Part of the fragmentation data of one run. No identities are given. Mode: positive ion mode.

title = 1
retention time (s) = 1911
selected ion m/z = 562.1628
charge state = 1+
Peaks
361.3935;1101 / 418.1542;1075 / 461.4188;1423 / 473.4653;797 / 474.7878;895 / 477.0991;1490 / 501.5269;5718 / 502.3736;10000 / 503.5305;2043 / 504.4069;1626 /
515.8102;811 / 516.5048;3762 / 517.4260;4221 / 525.5291;1360 / 527.4489;931 / 543.5757;5825 / 544.4911;9209 / 545.3907;1752

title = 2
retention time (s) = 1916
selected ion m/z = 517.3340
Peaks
128.9536;524 / 176.9922;395 / 348.1446;764 / 349.1481;762 / 387.2072;560 / 403.2042;919 / 404.2065;5410 / 405.2103;10000 / 443.2689;836 / 460.2700;2354 /
461.2735;9810 / 473.3008;637 / 474.3036;4724 / 517.3370;4058

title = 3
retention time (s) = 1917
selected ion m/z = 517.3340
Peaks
404.3609;456 / 405.2910;801 / 443.3528;476 / 460.3164;2018 / 461.3093;10000 / 474.3506;2159 / 499.4139;1503

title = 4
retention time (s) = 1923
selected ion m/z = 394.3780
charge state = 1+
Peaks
109.1012;3566 / 128.9536;5569 / 149.0234;2847 / 150.0263;3980 / 151.0288;2253 / 336.3347;5174 / 352.3632;10000 / 376.3632;1530 / 387.1942;1699

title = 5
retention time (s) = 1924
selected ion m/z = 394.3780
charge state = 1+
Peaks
97.0814;581 / 114.1339;535 / 149.0049;577 / 150.9415;1650 / 222.2027;527 / 281.1208;1104 / 282.1475;1727 / 334.3319;1638 / 335.4132;1648 / 336.3128;4651 /
338.3418;834 / 348.3058;593 / 352.4236;1835 / 358.3595;1643 / 359.3792;759 / 366.4409;1466 / 376.3127;10000 / 377.3391;6270

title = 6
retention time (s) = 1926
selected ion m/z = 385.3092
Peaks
189.0551;1392 / 217.0696;10000 / 325.4012;564 / 329.3241;496 / 367.2876;2305 / 368.3743;333

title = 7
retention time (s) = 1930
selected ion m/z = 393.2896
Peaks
71.0571;1735 / 113.0413;3203 / 114.0581;2075 / 148.9401;10000 / 149.9492;9482 / 150.9437;5713 / 166.9484;2469 / 167.9751;2000 / 168.9664;1575 / 262.1163;859 /
263.0587;1187 / 279.1711;1669 / 280.1662;6040 / 281.1299;9492 / 335.3836;3528 / 357.4001;665 / 375.3563;6440 / 376.2816;2751

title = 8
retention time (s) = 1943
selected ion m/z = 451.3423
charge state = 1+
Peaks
123.0720;524 / 154.9001;826 / 281.2203;396 / 307.2741;414 / 329.2330;453 / 367.1541;440 / 369.2478;464 / 378.3396;1450 / 391.3701;1650 / 392.4435;455 /
393.4655;679 / 395.3390;513 / 405.3432;930 / 415.4358;1143 / 416.2372;404 / 421.4015;413 / 433.3702;10000 / 434.4037;3391

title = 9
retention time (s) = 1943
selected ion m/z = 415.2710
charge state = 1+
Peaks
171.0055;1083 / 172.0088;649 / 189.0161;2244 / 190.0193;1269 / 301.1412;4949 / 302.1447;10000 / 303.1475;913 / 415.2725;3995

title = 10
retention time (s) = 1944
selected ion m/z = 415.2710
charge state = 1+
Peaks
170.9642;384 / 188.9962;373 / 301.1867;4448 / 302.1788;10000 / 303.1754;1862 / 397.3972;510

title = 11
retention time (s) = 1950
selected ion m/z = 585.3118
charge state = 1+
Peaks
194.9758;8916 / 413.3353;2639 / 415.3214;827 / 443.0085;1512 / 473.3408;1591 / 500.1139;856 / 522.3997;922 / 524.3045;833 / 525.4608;1812 / 527.3806;1279 /
528.3960;1655 / 529.3048;4128 / 541.3802;924 / 549.2610;1376 / 557.5669;897 / 566.6896;2976 / 567.5015;10000 / 568.5585;4141

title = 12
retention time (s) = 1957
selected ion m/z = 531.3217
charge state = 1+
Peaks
419.2554;1367 / 475.3192;10000 / 513.5022;338

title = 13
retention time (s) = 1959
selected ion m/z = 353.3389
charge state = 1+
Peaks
88.0551;4590 / 95.0855;349 / 103.0124;10000 / 109.1073;459 / 111.1321;328 / 123.0819;394 / 125.0740;327 / 150.0038;437 / 175.0306;6284 / 266.9561;686 /
280.2125;378 / 310.1995;446 / 312.3351;591 / 318.3657;1465 / 323.3813;728 / 326.3661;8799 / 336.3565;8706 / 337.3012;2844

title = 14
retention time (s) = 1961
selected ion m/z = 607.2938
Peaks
217.0181;10000 / 301.1418;683 / 413.2666;7183 / 495.2677;614 / 551.3328;441

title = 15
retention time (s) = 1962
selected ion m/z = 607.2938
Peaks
216.9275;1727 / 413.2986;10000 / 547.4547;438 / 551.3430;1092 / 589.5245;437

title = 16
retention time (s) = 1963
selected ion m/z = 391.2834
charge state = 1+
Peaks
71.0586;834 / 113.0127;2010 / 148.9495;10000 / 166.9823;2485 / 261.0398;991 / 279.1166;7437

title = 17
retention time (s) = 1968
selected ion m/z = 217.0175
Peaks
111.0427;533 / 114.0882;800 / 115.1392;347 / 117.0725;427 / 129.9913;331 / 155.0282;4888 / 157.0941;10000 / 157.9716;704 / 161.0782;636 / 173.1159;5527 /
174.0706;439 / 175.1337;1807 / 176.0046;731 / 189.1149;743 / 199.0315;7549 / 201.2142;365

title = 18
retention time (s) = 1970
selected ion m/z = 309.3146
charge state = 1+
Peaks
81.0930;1685 / 95.0175;2272 / 97.1019;1362 / 109.0722;2048 / 111.0934;1898 / 123.1384;2158 / 125.1029;967 / 137.0679;1382 / 151.1444;893 / 165.1110;1509 /
179.1734;711 / 225.2868;860 / 249.2097;928 / 251.1305;1098 / 253.2648;1178 / 267.2873;820 / 273.3230;1482 / 291.2547;10000

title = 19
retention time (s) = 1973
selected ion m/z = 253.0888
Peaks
59.0515;1869 / 109.1090;840 / 111.0593;609 / 123.0363;812 / 126.8965;583 / 138.1204;1085 / 139.0911;692 / 151.1049;1343 / 191.1214;681 / 193.0770;4465 /
194.9747;4790 / 196.1216;2111 / 207.1515;1412 / 211.0668;4258 / 217.1397;1399 / 225.2033;594 / 235.1244;10000 / 236.1836;1832

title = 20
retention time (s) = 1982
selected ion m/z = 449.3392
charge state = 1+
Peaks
109.1053;510 / 123.1015;519 / 137.0466;392 / 207.1849;333 / 229.1403;365 / 319.3765;313 / 323.3090;386 / 359.4354;445 / 367.3315;379 / 375.4322;477 /
389.3451;2783 / 391.4639;981 / 393.3071;945 / 405.3526;314 / 431.4025;10000 / 432.3976;748 / 440.3623;367

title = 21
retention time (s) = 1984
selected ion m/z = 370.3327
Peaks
97.0542;303 / 314.3377;562 / 323.3285;570 / 328.3124;2365 / 334.3075;3926 / 352.3152;10000 / 353.2833;465

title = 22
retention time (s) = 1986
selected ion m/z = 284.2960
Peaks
111.1065;742 / 164.2107;974 / 171.1828;1188 / 178.0078;1593 / 185.2026;877 / 196.1722;922 / 224.0571;1335 / 225.2769;931 / 238.0233;1545 / 242.0729;995 /
248.2526;1169 / 249.2018;3193 / 255.3121;635 / 256.2874;715 / 266.2027;10000 / 267.2256;9097 / 268.0305;673 / 277.2177;942

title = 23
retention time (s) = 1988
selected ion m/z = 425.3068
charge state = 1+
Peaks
99.0615;373 / 267.2459;495 / 281.1631;313 / 285.2328;544 / 313.1971;1091 / 323.3155;681 / 339.3643;357 / 341.2835;2198 / 351.3928;394 / 365.3089;609 /
367.2732;478 / 369.2835;10000 / 370.2670;525 / 379.4380;354 / 389.4733;462 / 397.4423;398 / 407.4210;5093 / 408.3984;814

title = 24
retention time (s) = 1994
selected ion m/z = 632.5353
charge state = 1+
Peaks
140.1071;196 / 156.1384;180 / 363.2744;534 / 364.2792;838 / 365.2835;536 / 390.2941;312 / 475.3995;559 / 476.4043;2683 / 477.4093;3756 / 478.4128;968 /
502.4189;530 / 503.4250;309 / 518.4052;910 / 519.4082;3827 / 520.4109;1415 / 559.4884;428 / 616.5096;301 / 632.5364;10000

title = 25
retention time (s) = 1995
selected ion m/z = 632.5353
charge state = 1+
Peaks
364.3755;467 / 475.4834;404 / 476.4563;1957 / 477.4691;2018 / 478.4625;508 / 518.4814;2639 / 519.4888;10000 / 520.4772;4229

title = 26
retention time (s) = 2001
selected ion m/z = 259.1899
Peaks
80.9796;363 / 111.0506;317 / 128.9937;4302 / 146.9691;10000 / 161.1222;305 / 175.1537;323 / 185.1125;1263 / 189.1527;302 / 198.7900;490 / 201.1677;339 /
217.2256;1327 / 231.1889;592 / 241.2544;4656 / 242.1249;843

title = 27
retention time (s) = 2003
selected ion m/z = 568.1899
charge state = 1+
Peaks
281.0854;391 / 355.0475;370 / 371.1081;3909 / 483.3058;494 / 503.1747;950 / 507.4544;858 / 508.4146;371 / 510.4415;324 / 512.4480;305 / 519.1517;10000 /
533.4788;478 / 549.6154;1003 / 550.5596;1619 / 551.5544;1187

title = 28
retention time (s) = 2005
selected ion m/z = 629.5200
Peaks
363.2639;629 / 364.2801;359 / 431.3532;1116 / 475.4298;1759 / 476.4288;2441 / 487.4147;432 / 517.4261;4268 / 518.4219;10000 / 543.4438;779 / 558.5132;306

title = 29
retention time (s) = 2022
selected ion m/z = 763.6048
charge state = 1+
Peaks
184.0519;466 / 393.3389;10000 / 435.2206;579 / 526.9991;457 / 577.5707;488 / 578.5570;2050 / 622.7336;1099 / 625.4642;372 / 639.5934;910 / 652.5916;1719 /
665.6366;355 / 679.1186;615 / 703.6328;424 / 705.4146;818 / 720.5925;356 / 732.0154;415 / 745.5594;3083 / 746.6572;887

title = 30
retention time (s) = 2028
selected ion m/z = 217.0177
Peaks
114.0521;978 / 129.0495;363 / 133.0790;623 / 146.9643;587 / 155.0634;4048 / 157.0097;10000 / 158.1010;372 / 161.1559;1754 / 173.0996;3740 / 174.1486;516 /
175.1234;2615 / 175.9973;1879 / 189.1616;1229 / 198.1336;640 / 199.1333;5156

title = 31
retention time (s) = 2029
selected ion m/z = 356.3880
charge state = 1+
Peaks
184.0911;1522 / 212.1668;2087 / 266.9233;333 / 267.9703;695 / 270.2264;1395 / 285.9688;421 / 296.2600;424 / 300.3523;873 / 314.2591;481 / 328.3376;992 /
338.3311;10000 / 339.3229;677

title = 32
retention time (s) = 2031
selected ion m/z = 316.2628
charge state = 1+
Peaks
95.0145;1898 / 140.9314;1149 / 152.9428;1158 / 186.1834;825 / 188.0837;848 / 202.2366;1187 / 204.1103;980 / 207.1020;1146 / 223.2680;894 / 234.1819;2026 /
256.1434;1656 / 258.1860;1766 / 260.2636;1008 / 275.1272;1566 / 280.1338;2820 / 298.2674;8838 / 299.2712;10000 / 306.8570;1169

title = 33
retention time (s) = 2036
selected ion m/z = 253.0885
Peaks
111.0690;397 / 123.0656;442 / 138.1746;726 / 151.1028;690 / 155.0639;449 / 169.0568;494 / 175.0610;409 / 177.1304;458 / 179.1823;556 / 193.0920;3848 /
194.9771;5342 / 197.1770;398 / 207.1700;555 / 209.0573;381 / 211.0390;5679 / 217.2697;549 / 235.2231;10000 / 236.2693;1609

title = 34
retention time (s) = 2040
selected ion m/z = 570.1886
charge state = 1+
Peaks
195.0766;482 / 357.1419;613 / 371.2827;1265 / 372.2915;470 / 373.2461;2035 / 465.3765;461 / 485.1138;633 / 504.9541;522 / 510.5151;602 / 512.4500;782 /
513.3100;559 / 514.3647;690 / 521.2150;10000 / 534.3849;850 / 535.4912;620 / 551.6376;2632 / 552.5055;2441 / 553.5457;3491

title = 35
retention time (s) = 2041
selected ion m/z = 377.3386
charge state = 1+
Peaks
123.1207;489 / 195.2375;697 / 205.2489;633 / 209.2332;847 / 235.2343;449 / 247.1848;652 / 249.2486;490 / 263.3023;673 / 267.2471;470 / 279.1865;478 /
291.2660;724 / 293.1258;1063 / 317.3175;1281 / 319.3635;3628 / 331.4017;523 / 341.3323;1298 / 359.3743;10000 / 360.4283;1964

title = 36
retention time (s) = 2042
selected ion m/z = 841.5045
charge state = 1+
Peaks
93.8602;533 / 120.9665;1604 / 180.1501;641 / 184.0734;10000 / 185.0766;1108 / 207.9987;1002 / 216.9218;557 / 234.2211;573 / 313.0794;544 / 337.2732;2067 /
380.9600;654 / 385.2748;1724 / 407.2568;2532 / 457.2303;2047 / 505.2327;4182 / 590.6047;670 / 751.5796;604 / 817.3337;609

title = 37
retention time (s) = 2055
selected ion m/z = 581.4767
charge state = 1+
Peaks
185.0135;1631 / 341.2019;312 / 354.4248;318 / 469.4118;10000 / 470.4352;1089 / 562.7448;305 / 563.5482;994 / 564.5557;483

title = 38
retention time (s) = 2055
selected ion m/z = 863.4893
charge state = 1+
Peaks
283.0191;3196 / 443.2533;932 / 581.4771;762 / 603.4597;10000 / 621.4698;1616 / 863.4853;2808

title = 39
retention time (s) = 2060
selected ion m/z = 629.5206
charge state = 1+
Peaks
363.2747;163 / 431.3375;1921 / 461.3352;262 / 475.3998;757 / 487.3997;287 / 517.3981;3618 / 543.4624;748 / 557.4788;114 / 614.5003;187 / 629.5230;10000

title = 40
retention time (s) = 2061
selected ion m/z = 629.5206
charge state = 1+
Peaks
364.2815;390 / 431.3749;2686 / 461.3452;588 / 475.4272;885 / 487.4324;891 / 517.4177;10000 / 543.4822;1545

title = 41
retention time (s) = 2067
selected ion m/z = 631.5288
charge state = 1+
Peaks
363.2745;190 / 364.2780;161 / 431.3366;464 / 432.3398;1401 / 433.3434;802 / 454.9757;275 / 462.3381;148 / 475.3993;432 / 476.4034;1315 / 477.4061;538 /
489.4076;165 / 517.3955;346 / 518.4012;2322 / 519.4035;2099 / 544.4664;433 / 545.4670;536 / 558.4799;190 / 631.5298;10000

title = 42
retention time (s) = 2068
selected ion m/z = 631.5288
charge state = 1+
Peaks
364.3019;352 / 365.3731;413 / 431.3990;820 / 432.3966;2139 / 433.3964;1323 / 462.4265;472 / 475.5015;728 / 476.4634;1705 / 477.4581;772 / 488.4359;756 /
489.4970;576 / 517.5034;1820 / 518.4683;10000 / 519.4574;8208 / 544.5371;1343 / 545.5490;1180 / 558.5686;319 / 613.5434;446

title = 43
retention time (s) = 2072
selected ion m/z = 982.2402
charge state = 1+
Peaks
339.9726;1372 / 580.2958;406 / 608.1774;10000 / 626.2274;3345 / 965.2136;680

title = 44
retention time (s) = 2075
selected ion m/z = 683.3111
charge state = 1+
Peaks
309.3390;673 / 599.1993;326 / 609.6321;350 / 625.5132;379 / 647.7900;311 / 664.9275;439 / 666.2917;10000

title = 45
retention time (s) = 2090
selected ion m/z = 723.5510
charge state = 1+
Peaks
128.9534;2070 / 160.0996;645 / 172.8052;685 / 178.1254;623 / 184.0733;3276 / 192.8883;605 / 193.8297;671 / 209.0773;650 / 239.8877;611 / 260.8063;675 /
373.7767;658 / 407.8484;667 / 409.6803;684 / 431.3380;1960 / 517.3974;3181 / 555.3416;759 / 595.4349;640 / 629.5232;10000

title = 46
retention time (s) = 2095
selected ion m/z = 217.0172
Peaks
111.0938;1017 / 114.0296;330 / 115.0606;627 / 133.0571;415 / 135.0690;303 / 155.0099;4924 / 157.0664;10000 / 157.9815;512 / 159.0864;540 / 172.9916;5615 /
174.1171;676 / 175.0906;1506 / 176.0807;699 / 199.0694;5220

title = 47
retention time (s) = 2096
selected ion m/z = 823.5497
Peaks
184.1557;1505 / 307.2944;2057 / 549.6732;1875 / 629.1110;2386 / 630.0465;2903 / 638.6716;2607 / 649.5128;2075 / 725.8074;2469 / 738.9636;2974 / 741.4283;2078 /
749.7034;3479 / 763.6683;4705 / 764.5942;2468 / 765.6005;2886 / 779.4426;1570 / 787.5978;4033 / 796.8094;2363 / 805.5317;10000

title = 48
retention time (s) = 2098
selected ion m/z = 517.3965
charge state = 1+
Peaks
362.3216;682 / 363.3170;568 / 364.3322;2161 / 388.3536;324 / 390.3523;580 / 430.5237;381 / 431.3993;10000 / 444.4058;320 / 461.4094;2246 / 487.4506;3833 /
499.4361;667

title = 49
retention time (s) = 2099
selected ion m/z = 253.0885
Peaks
81.0832;388 / 99.1098;439 / 109.1055;671 / 138.1218;1143 / 165.1255;407 / 169.0233;788 / 175.0500;385 / 178.1730;1583 / 193.0284;3008 / 194.0897;411 /
194.9912;6172 / 196.1562;2656 / 197.0907;500 / 207.0944;911 / 210.9804;5186 / 217.1906;886 / 235.1287;10000 / 236.0936;1327

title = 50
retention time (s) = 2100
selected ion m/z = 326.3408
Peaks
135.0970;1282 / 174.9831;689 / 179.1540;934 / 183.1397;1088 / 250.9852;4808 / 252.1418;1739 / 253.2750;712 / 256.2667;4620 / 266.0851;1686 / 267.2102;1216 /
280.1574;1634 / 284.3061;10000 / 290.2970;755 / 293.2573;890 / 294.2747;632 / 308.2899;7392 / 309.2771;5924 / 318.1876;743

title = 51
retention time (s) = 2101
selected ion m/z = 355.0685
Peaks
95.0845;196 / 103.0751;2650 / 104.0784;411 / 123.1160;127 / 199.0747;128 / 233.1511;2116 / 266.9991;2138 / 268.9825;128 / 285.0099;4044 / 299.1995;540 /
300.2012;135 / 336.3301;175 / 339.0410;157 / 355.0699;10000

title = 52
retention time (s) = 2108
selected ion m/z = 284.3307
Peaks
100.0296;609 / 111.1042;598 / 112.1042;499 / 124.1268;854 / 164.1621;519 / 186.1829;895 / 210.9782;726 / 223.0893;610 / 224.1787;2048 / 225.1473;858 /
226.1699;747 / 227.0153;659 / 229.2022;773 / 242.0544;1808 / 248.2311;1595 / 249.2271;3682 / 266.2041;10000 / 267.2587;8491

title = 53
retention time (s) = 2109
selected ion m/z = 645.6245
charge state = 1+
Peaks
334.3882;10000 / 488.2672;361 / 489.3583;931 / 490.4117;335 / 532.8178;415 / 559.5046;1011 / 561.3450;316 / 585.4078;600 / 587.6502;612 / 599.5654;318 /
627.5563;1641 / 628.6271;1189

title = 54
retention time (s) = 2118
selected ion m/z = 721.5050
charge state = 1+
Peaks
184.0840;5094 / 309.2620;2219 / 336.2297;2426 / 353.1138;6480 / 597.3442;3017 / 606.6817;2631 / 623.6627;2013 / 636.3472;4063 / 637.2328;2191 / 661.7163;2300 /
662.6774;4834 / 663.6453;4389 / 677.4423;2763 / 679.4659;1766 / 685.5408;1739 / 702.7346;2393 / 703.6223;10000 / 704.7211;1893

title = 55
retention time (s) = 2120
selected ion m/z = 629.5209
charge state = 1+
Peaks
363.2748;161 / 364.2800;92 / 431.3370;1315 / 432.3400;715 / 461.3355;172 / 462.3391;95 / 475.3994;977 / 476.4021;529 / 487.3987;163 / 488.4024;111 /
517.3978;2158 / 518.4005;1765 / 543.4620;462 / 544.4648;417 / 557.4773;126 / 614.4991;109 / 615.5028;120 / 629.5225;10000

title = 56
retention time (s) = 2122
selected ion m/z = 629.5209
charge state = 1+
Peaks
364.3372;480 / 431.4259;2932 / 432.4304;1913 / 461.4028;596 / 462.5027;384 / 475.4805;1377 / 476.4869;676 / 487.4774;943 / 488.4590;723 / 517.4852;10000 /
518.4681;8594 / 543.5647;1663 / 544.5599;1382

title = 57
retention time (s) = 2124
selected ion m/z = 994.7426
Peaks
277.1772;5737 / 278.2164;5815 / 295.2245;5288 / 296.2730;4880 / 351.2884;3228 / 352.3448;4060 / 517.4960;3503 / 535.4727;3706 / 536.4531;5112 / 537.5696;2578 /
627.5623;2646 / 628.5909;6992 / 629.6271;6343 / 645.6107;3359 / 646.6077;10000 / 647.5878;9399 / 831.7853;2803 / 977.8373;3806

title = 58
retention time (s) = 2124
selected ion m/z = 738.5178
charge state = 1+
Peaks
184.0735;10000 / 185.0771;2367 / 186.0778;1022

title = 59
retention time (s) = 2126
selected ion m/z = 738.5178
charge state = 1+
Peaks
183.9635;10000 / 185.0038;3401 / 186.0153;1126

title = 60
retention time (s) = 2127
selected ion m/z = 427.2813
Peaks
128.9212;2165 / 185.0782;1986 / 203.1239;861 / 269.2103;8391 / 287.1999;3052 / 297.2870;1232 / 315.3044;2778 / 329.2674;1220 / 343.1637;804 / 367.2910;1598 /
369.2748;1077 / 371.2710;1991 / 381.4012;1372 / 385.3238;1511 / 391.4315;774 / 408.4931;7224 / 409.3954;10000 / 410.4326;2502

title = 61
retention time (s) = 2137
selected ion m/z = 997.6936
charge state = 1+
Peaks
685.5791;10000 / 686.5744;3222 / 912.7551;326

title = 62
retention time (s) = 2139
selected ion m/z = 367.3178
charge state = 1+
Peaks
95.0048;1015 / 97.0212;996 / 109.0240;905 / 111.0318;1044 / 123.0480;1738 / 125.0204;801 / 137.0273;1132 / 149.0701;1322 / 163.0548;687 / 191.0876;2188 /
254.1794;933 / 255.1867;696 / 269.3207;689 / 283.1701;653 / 307.2552;648 / 309.2588;1226 / 311.2813;1140 / 349.3231;10000

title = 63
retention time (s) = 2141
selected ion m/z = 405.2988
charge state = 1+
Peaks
85.0212;2490 / 99.0341;2461 / 113.0917;1942 / 127.0468;1923 / 141.0366;3198 / 148.9483;8457 / 247.0646;5537 / 261.0903;5083 / 265.1598;1693 / 275.1215;5015 /
279.1296;1080 / 289.0879;4841 / 293.2422;1379 / 307.3189;1421 / 345.3688;1725 / 369.3236;1072 / 387.3027;10000 / 388.3576;1417

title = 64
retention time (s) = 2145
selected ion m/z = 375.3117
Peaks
109.1013;389 / 120.0807;490 / 123.1168;348 / 128.9540;513 / 207.1169;10000 / 263.1795;4560 / 319.2418;1159 / 360.2809;731

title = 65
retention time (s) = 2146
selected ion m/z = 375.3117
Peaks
207.0828;10000 / 263.1494;5679 / 317.2627;405 / 319.3124;1318 / 357.3152;1453

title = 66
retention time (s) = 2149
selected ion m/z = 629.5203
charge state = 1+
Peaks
363.2744;192 / 431.3372;1884 / 452.9754;334 / 461.3349;248 / 475.3995;762 / 487.3999;269 / 517.3978;3604 / 543.4619;749 / 570.3607;111 / 614.4971;177 /
629.5225;10000

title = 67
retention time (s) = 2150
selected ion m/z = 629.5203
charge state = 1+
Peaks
364.3109;417 / 431.3609;2642 / 461.3607;673 / 475.4203;956 / 487.4601;1088 / 517.4225;10000 / 518.5002;960 / 543.4609;1794

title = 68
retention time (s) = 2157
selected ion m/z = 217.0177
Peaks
111.1105;1187 / 114.1145;414 / 114.9845;420 / 129.0070;406 / 143.0253;333 / 155.0530;2891 / 157.0467;10000 / 157.9945;376 / 158.9443;417 / 173.0146;3306 /
174.0681;365 / 175.0381;883 / 175.9988;1682 / 189.1730;418 / 198.1240;652 / 199.0645;5767 / 199.9442;501

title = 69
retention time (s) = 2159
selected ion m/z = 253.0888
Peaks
95.1139;553 / 109.1010;592 / 123.0929;476 / 137.0564;448 / 138.0758;978 / 151.0856;594 / 153.1584;443 / 169.0427;615 / 193.0226;2910 / 194.9714;6914 /
196.1205;1932 / 197.1472;942 / 207.1821;1103 / 211.0098;5557 / 217.2041;2147 / 225.1748;466 / 235.2199;10000 / 236.2362;1083

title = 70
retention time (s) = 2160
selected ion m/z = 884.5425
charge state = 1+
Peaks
341.4054;1858 / 518.3925;2471 / 618.5376;2134 / 624.6035;5033 / 699.6994;1970 / 765.5562;4442 / 767.9167;1946 / 797.6356;10000 / 799.6456;6101 / 802.5681;2597 /
815.2411;1972 / 824.7753;3202 / 825.6593;7587 / 849.6976;3302 / 852.6937;2793 / 859.5414;2509 / 866.5942;9162 / 876.5490;4220

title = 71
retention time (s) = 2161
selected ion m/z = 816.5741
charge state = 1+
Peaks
408.3665;751 / 431.2468;1522 / 432.2589;705 / 505.2823;2505 / 506.3365;5195 / 617.5679;746 / 629.6350;712 / 631.6777;4731 / 675.6406;703 / 716.5883;1552 /
731.3904;820 / 756.4957;661 / 757.7127;1807 / 758.5862;4124 / 780.4354;1110 / 782.7139;4104 / 798.5969;10000 / 799.6288;3804

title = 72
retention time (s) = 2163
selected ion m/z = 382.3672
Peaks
98.0967;1446 / 109.1010;2025 / 113.0599;1724 / 123.1177;1730 / 128.9534;2074 / 240.2291;1327 / 278.9246;1393 / 282.3166;6103 / 291.0250;1405 / 298.3103;9530 /
310.3116;3192 / 322.3464;4167 / 323.3323;6107 / 336.3365;1302 / 350.2227;1363 / 352.3593;3846 / 354.3745;5098 / 364.3572;10000

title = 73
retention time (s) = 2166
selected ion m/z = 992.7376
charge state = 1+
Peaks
259.0970;1436 / 277.1536;5376 / 295.1615;5630 / 333.1785;1945 / 351.2278;4717 / 369.2380;1416 / 489.4200;1287 / 515.3962;2681 / 517.3925;2776 / 533.4142;1992 /
535.3971;3867 / 543.3808;1547 / 561.3853;1326 / 627.4977;9375 / 645.5216;10000 / 663.5474;2512 / 921.7096;1399 / 975.7679;1608

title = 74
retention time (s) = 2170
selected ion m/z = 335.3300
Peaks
95.0853;1654 / 97.0647;1187 / 97.1010;1532 / 107.0855;1166 / 109.1011;3025 / 111.1168;1371 / 121.1013;1172 / 123.1168;3223 / 125.0962;1923 / 135.1167;1082 /
137.1323;1299 / 149.1326;1707 / 163.1486;746 / 167.1434;1785 / 177.1634;885 / 191.1797;1334 / 317.3203;1359 / 335.3331;10000

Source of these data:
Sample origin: Homo sapiens
Instrument: LTQ Orbitrap Velos
Study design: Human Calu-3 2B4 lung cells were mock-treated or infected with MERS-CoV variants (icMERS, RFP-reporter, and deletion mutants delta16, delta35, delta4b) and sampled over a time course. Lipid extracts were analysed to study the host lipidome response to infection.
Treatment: MERS-CoV delta16 mutant infection
Time: 0 hours
Method: lipidomics, positive mode
Material: Calu-3 2B4 cells
Project: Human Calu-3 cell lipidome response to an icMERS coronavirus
